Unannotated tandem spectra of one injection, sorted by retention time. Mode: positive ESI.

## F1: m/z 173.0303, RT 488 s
<masses>150.014 173.030 122.020 132.004 148.977 145.035 149.978 130.967 99.004 125.961</masses>
<heights>999 409 354 171 120 109 73 49 47 45</heights>

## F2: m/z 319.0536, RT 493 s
<masses>231.995 250.006 215.004 255.011 278.027 273.021 301.698 213.985 319.054</masses>
<heights>999 754 657 610 335 290 96 90 49</heights>

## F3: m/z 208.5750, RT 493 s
<masses>57.071 165.046 188.062 174.051 197.067 137.015 156.040 146.020 160.030</masses>
<heights>999 963 707 665 185 183 116 107 73</heights>

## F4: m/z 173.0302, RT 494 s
<masses>150.014 173.030 122.019 132.004 145.035 148.977 149.979 99.004 130.966 149.941</masses>
<heights>999 466 417 175 126 115 68 54 46 41</heights>

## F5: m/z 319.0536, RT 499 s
<masses>231.995 250.006 255.011 278.027 273.022 220.814 213.985 296.038 225.091 237.002 220.850 220.829 220.840 301.693</masses>
<heights>999 719 604 347 241 141 85 69 67 61 59 57 56 50</heights>

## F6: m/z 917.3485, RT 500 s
<masses>214.874 214.861 301.694 566.269 453.336 700.290 667.589 511.530 590.833 275.241 525.265 432.254 507.258 638.174 357.225 152.098 481.798 64.988</masses>
<heights>999 706 305 259 251 89 77 70 69 66 65 65 64 63 63 63 62 54</heights>

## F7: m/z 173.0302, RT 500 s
<masses>150.014 173.030 122.020 132.004 145.035 148.977 149.980 99.004 130.967</masses>
<heights>999 443 365 192 127 103 59 50 43</heights>

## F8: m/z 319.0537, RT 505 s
<masses>231.995 250.006 255.011 278.027 273.022 220.846 220.814 213.985 296.038 220.834 225.091 220.857 319.053</masses>
<heights>999 770 684 392 292 118 99 94 81 77 66 53 46</heights>

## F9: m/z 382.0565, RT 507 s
<masses>276.015 382.056 288.015 218.837 107.050 167.994 301.695 373.908 379.263 250.136 245.917 119.028</masses>
<heights>999 894 656 639 594 372 108 60 59 57 56 55</heights>

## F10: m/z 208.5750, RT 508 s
<masses>165.046 57.071 188.062 174.051 197.067 156.040 137.014 146.020 160.030</masses>
<heights>999 946 775 565 226 165 139 92 47</heights>

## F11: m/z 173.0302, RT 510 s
<masses>150.014 173.030 122.020 132.004 145.035 148.977 149.978 99.004</masses>
<heights>999 460 407 218 118 100 56 52</heights>

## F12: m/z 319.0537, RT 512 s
<masses>231.995 250.006 255.011 278.027 273.021 213.985 296.038 301.696 237.000</masses>
<heights>999 780 697 350 291 85 59 52 43</heights>

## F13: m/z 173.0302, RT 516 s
<masses>150.014 173.030 122.020 132.004 145.035 148.977 99.004 149.978</masses>
<heights>999 500 383 194 133 75 51 41</heights>

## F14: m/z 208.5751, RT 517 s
<masses>57.071 188.062 165.046 174.051 197.067 137.015 156.040 146.020 160.031 147.035</masses>
<heights>999 983 907 592 226 207 144 90 69 41</heights>

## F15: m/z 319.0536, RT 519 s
<masses>231.995 250.006 255.011 278.027 273.022 296.038 213.985 237.001 319.054</masses>
<heights>999 778 664 369 323 81 76 55 54</heights>

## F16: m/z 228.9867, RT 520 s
<masses>188.062 214.993 165.046 57.071 174.051 163.940 186.957 187.959 197.067 182.953 156.041 164.942 215.006 181.951 137.015 128.951 146.961 169.978 228.985 105.935 213.985 205.969 123.946 129.951 135.945 204.967 55.935 215.128</masses>
<heights>999 771 737 527 394 259 238 234 231 135 129 125 103 102 99 97 94 86 80 69 64 57 54 53 47 45 44 43</heights>

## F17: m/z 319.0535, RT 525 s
<masses>231.995 250.006 255.011 278.027 273.022 213.985 232.123 296.038 319.056 237.001 218.754 255.138 225.090 250.133 214.111</masses>
<heights>999 822 675 362 301 112 111 110 103 90 78 67 46 45 41</heights>

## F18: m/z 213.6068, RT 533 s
<masses>141.000 158.027 95.050 128.951 57.071 169.977 96.133 107.934 157.849 123.963 129.923 53.894 79.083</masses>
<heights>999 674 244 121 80 79 73 65 64 57 55 54 54</heights>

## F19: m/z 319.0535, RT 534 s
<masses>231.995 250.006 255.011 278.027 273.022 220.828 296.038 220.854 237.001 213.985 319.055 220.842 220.810 220.863 225.091 301.690</masses>
<heights>999 762 749 478 345 140 128 88 86 83 80 65 63 63 44 44</heights>

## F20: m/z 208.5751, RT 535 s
<masses>188.062 57.071 165.046 174.051 197.067 137.015 156.040 146.020 160.031</masses>
<heights>999 883 834 514 258 180 120 113 67</heights>

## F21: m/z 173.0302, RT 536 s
<masses>150.014 173.030 122.019 132.004 145.035 148.977 99.004</masses>
<heights>999 579 405 186 168 58 53</heights>

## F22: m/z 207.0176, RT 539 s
<masses>115.964 156.991 133.975 207.017 184.001 165.991</masses>
<heights>999 497 447 286 205 140</heights>

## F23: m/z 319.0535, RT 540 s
<masses>231.995 255.011 250.006 278.027 273.021 220.855 296.038 213.985 220.843 319.055 220.820 225.091 301.695 220.866 237.001</masses>
<heights>999 790 786 452 320 185 121 115 96 72 67 66 64 58 43</heights>

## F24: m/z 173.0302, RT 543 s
<masses>150.014 173.030 122.019 132.004 145.035 148.977 99.004 149.978</masses>
<heights>999 576 378 196 168 59 58 41</heights>

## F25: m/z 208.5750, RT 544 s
<masses>188.062 57.071 165.046 174.051 197.067 137.015 156.040 146.020 160.031</masses>
<heights>999 836 695 375 239 148 108 84 62</heights>

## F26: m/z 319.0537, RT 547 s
<masses>231.995 250.006 255.011 278.027 273.022 220.852 296.038 213.985 220.834 220.864 319.053 301.694 220.815 237.001</masses>
<heights>999 771 692 506 283 151 100 97 94 90 68 44 44 42</heights>

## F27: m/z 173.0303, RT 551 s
<masses>150.014 173.030 122.019 132.004 145.035 99.004 148.977</masses>
<heights>999 578 432 179 166 56 48</heights>

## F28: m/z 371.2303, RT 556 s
<masses>330.204 215.011 214.998 301.697</masses>
<heights>999 380 116 71</heights>

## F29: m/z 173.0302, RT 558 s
<masses>150.014 173.030 122.020 132.004 145.035 148.977 99.004</masses>
<heights>999 624 399 231 158 60 48</heights>

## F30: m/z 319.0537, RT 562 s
<masses>231.995 250.006 255.011 278.027 273.022 296.037 124.039 298.933 82.948 315.754 204.229 237.002 272.952 146.887 272.193</masses>
<heights>999 837 750 369 330 66 61 57 52 50 48 47 44 44 40</heights>

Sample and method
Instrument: Q-Exactive HF
Preparation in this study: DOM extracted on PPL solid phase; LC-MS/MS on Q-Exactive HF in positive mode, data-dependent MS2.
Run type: pooled QC
Method: Q-Exactive HF, positive mode, MS2
Title: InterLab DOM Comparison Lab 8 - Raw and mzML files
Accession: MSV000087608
